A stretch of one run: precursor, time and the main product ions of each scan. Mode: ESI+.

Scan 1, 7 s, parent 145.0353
84.9599 / 100
122.0193 / 62
102.9703 / 24
99.0441 / 15
120.9809 / 11
100.1121 / 11
127.0391 / 5
71.0494 / 5
85.0285 / 5
97.0078 / 4

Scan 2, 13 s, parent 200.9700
190.9888 / 100
128.0193 / 72
185.9855 / 31
130.0167 / 27
186.9845 / 27
200.9730 / 26
162.9939 / 24
129.0204 / 21
134.9990 / 19
100.0244 / 14

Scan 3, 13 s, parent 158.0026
117.9906 / 100
125.0027 / 85
136.0012 / 80
106.9921 / 35
97.0077 / 31
99.9800 / 12
58.9539 / 9
130.0168 / 9
134.0299 / 5
78.9973 / 5

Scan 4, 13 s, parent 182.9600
149.0083 / 100
117.9905 / 91
136.0012 / 75
140.0029 / 48
119.9878 / 28
137.9983 / 21
118.9914 / 20
137.0022 / 18
130.9974 / 9
99.9799 / 9

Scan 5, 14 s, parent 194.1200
80.9481 / 100
149.0083 / 35
140.0029 / 16
130.0168 / 13
194.1176 / 6
129.0205 / 4
130.9976 / 3
148.0271 / 3

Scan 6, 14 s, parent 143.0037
119.9878 / 100
137.9983 / 90
82.9451 / 55
84.9598 / 29
60.9510 / 28
118.9916 / 11
137.0022 / 11
101.9772 / 8
102.9703 / 5
138.9995 / 5

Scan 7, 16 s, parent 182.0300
117.9905 / 100
136.0012 / 90
128.0194 / 12
99.9799 / 9
141.0065 / 9
159.0172 / 9
58.9538 / 8
118.9913 / 7
80.9481 / 6
82.9451 / 5

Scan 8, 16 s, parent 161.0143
119.9878 / 100
137.9984 / 83
118.9915 / 16
137.0023 / 14
64.0162 / 10
60.9510 / 10
128.0194 / 10
101.9772 / 9
117.9908 / 4
138.9992 / 4

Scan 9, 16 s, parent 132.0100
117.9906 / 100
58.9538 / 53
100.0244 / 16
127.0007 / 10
108.9902 / 9
99.9799 / 9
118.9916 / 7
118.0349 / 5
105.0031 / 3
59.9546 / 3

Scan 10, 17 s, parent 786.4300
80.9481 / 100
82.9451 / 41
256.8205 / 16
254.8233 / 14
198.8621 / 13
96.9219 / 12
196.8654 / 11
258.8176 / 10
138.9065 / 8
200.8593 / 7

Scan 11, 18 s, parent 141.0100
117.9905 / 100
136.0011 / 70
128.0193 / 48
100.0244 / 42
82.9450 / 39
80.9480 / 37
58.9538 / 34
105.0034 / 23
99.9799 / 15
86.9928 / 14

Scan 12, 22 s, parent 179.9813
100.0244 / 100
179.9810 / 46
118.0350 / 36
82.0140 / 17
128.0193 / 11
84.9600 / 8
101.0250 / 8
82.9451 / 8
174.9755 / 6
64.0163 / 6

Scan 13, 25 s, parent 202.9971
100.0244 / 100
197.9918 / 87
179.9812 / 87
118.0350 / 30
102.0913 / 17
82.0139 / 17
80.9480 / 11
175.0814 / 9
62.0605 / 8
82.9450 / 8

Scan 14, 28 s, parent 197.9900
80.9481 / 100
197.9918 / 91
179.9811 / 77
100.0242 / 49
82.9450 / 45
84.9596 / 27
192.9487 / 26
175.0282 / 22
174.9391 / 18
133.9683 / 18

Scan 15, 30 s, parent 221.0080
197.9919 / 100
179.9813 / 82
100.0244 / 42
90.9767 / 31
118.0351 / 17
84.9599 / 11
174.9390 / 9
82.0141 / 8
202.9977 / 7
198.9929 / 6

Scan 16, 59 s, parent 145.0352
84.9599 / 100
122.0193 / 58
102.9703 / 23
99.0441 / 13
120.9809 / 12
100.1121 / 5
71.0495 / 4
127.0390 / 4
56.9652 / 4
97.0077 / 4

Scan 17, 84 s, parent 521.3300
485.3585 / 100
102.0913 / 91
80.9483 / 12
128.1067 / 12
184.1700 / 10
294.7107 / 7
344.8300 / 7
246.9524 / 7
55.9357 / 6

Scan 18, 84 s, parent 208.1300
84.9598 / 100
208.1334 / 54
149.0601 / 48
143.9969 / 33
125.9863 / 17
102.9704 / 16
80.9480 / 13
150.0662 / 10
203.9380 / 7
120.9808 / 6

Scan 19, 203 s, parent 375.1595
285.1372 / 100
303.1477 / 40
269.1060 / 34
267.1260 / 22
329.1272 / 22
193.1225 / 20
56.9653 / 13
308.1532 / 13
287.1157 / 11
251.0957 / 9

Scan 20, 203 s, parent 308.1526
285.1370 / 100
80.9480 / 50
303.1475 / 42
269.1065 / 37
160.1123 / 26
267.1226 / 23
56.9653 / 10
82.9453 / 9
251.0957 / 5
183.9299 / 5

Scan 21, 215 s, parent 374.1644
351.1488 / 100
307.1576 / 96
369.1597 / 83
295.0856 / 61
313.0958 / 49
291.1270 / 39
239.0229 / 31
257.0334 / 23
321.1380 / 16
325.1686 / 15

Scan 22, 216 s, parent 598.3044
57.0704 / 100
183.1386 / 55
475.2502 / 31
373.1847 / 10
345.1847 / 8
299.1631 / 7
217.1226 / 7
167.1061 / 7
317.1208 / 7
80.9482 / 5

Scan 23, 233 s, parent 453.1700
453.1678 / 100
57.0705 / 17
353.1674 / 7
371.1769 / 7
432.9033 / 5
164.1324 / 5
155.0704 / 5
163.1107 / 4
84.0599 / 4
61.9731 / 4

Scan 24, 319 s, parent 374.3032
374.3037 / 100
57.0704 / 59
317.1745 / 12
80.9481 / 10
289.1797 / 6
343.2284 / 6
233.1165 / 5
318.1780 / 5
82.9450 / 3
58.0738 / 3

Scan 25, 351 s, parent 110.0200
87.0042 / 100
88.0043 / 13
96.0094 / 11
97.0097 / 9
77.9990 / 9
70.0655 / 5
69.0451 / 4
86.0065 / 3

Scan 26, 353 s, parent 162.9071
121.0163 / 100
139.0269 / 95
122.0713 / 16
122.0839 / 4
123.0794 / 4
140.0815 / 4
121.9999 / 4
135.0916 / 3

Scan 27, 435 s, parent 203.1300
162.0427 / 100
203.1319 / 69
139.0268 / 11
138.0546 / 11
121.0162 / 9
187.0980 / 8
90.9766 / 8
161.0819 / 7
186.1039 / 6
176.1175 / 6

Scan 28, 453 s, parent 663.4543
495.2651 / 100
439.2058 / 77
551.3320 / 65
383.1390 / 57
327.0776 / 40
607.3920 / 36
57.0704 / 15
496.2723 / 8
80.9480 / 8
184.8890 / 8

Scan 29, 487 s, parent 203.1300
203.1315 / 100
162.0422 / 43
139.0269 / 21
186.1028 / 14
162.1035 / 14
187.0981 / 10
90.9771 / 9
163.0867 / 9
162.9990 / 9
148.0876 / 8

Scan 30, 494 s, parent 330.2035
207.1242 / 100
165.1136 / 80
124.0870 / 73
265.8899 / 28
266.8728 / 28
80.9480 / 28
284.8835 / 22
237.8945 / 17
226.8799 / 14
230.1410 / 14

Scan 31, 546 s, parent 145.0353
84.9598 / 100
122.0193 / 51
102.9703 / 24
99.0441 / 14
120.9809 / 10
121.9662 / 9
127.0389 / 4
100.1121 / 4
97.0077 / 4
71.0494 / 4

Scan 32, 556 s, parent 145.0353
84.9599 / 100
122.0193 / 62
102.9703 / 23
99.0441 / 12
120.9809 / 11
121.9663 / 8
97.0077 / 4
100.1121 / 4
127.0390 / 4
71.0494 / 4

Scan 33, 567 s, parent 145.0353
84.9599 / 100
122.0193 / 65
102.9703 / 23
99.0441 / 13
120.9809 / 10
121.9663 / 7
97.0076 / 5
100.1121 / 4
127.0391 / 4
56.9653 / 3

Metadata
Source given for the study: environmental samples
Mass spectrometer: Q Exactive
Preparation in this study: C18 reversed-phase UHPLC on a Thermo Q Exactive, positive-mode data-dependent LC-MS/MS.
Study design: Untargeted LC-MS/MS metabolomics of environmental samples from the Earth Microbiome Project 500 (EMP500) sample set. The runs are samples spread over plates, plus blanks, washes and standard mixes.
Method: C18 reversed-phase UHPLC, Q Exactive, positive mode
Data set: EMP 500 Metabolomics
Tags: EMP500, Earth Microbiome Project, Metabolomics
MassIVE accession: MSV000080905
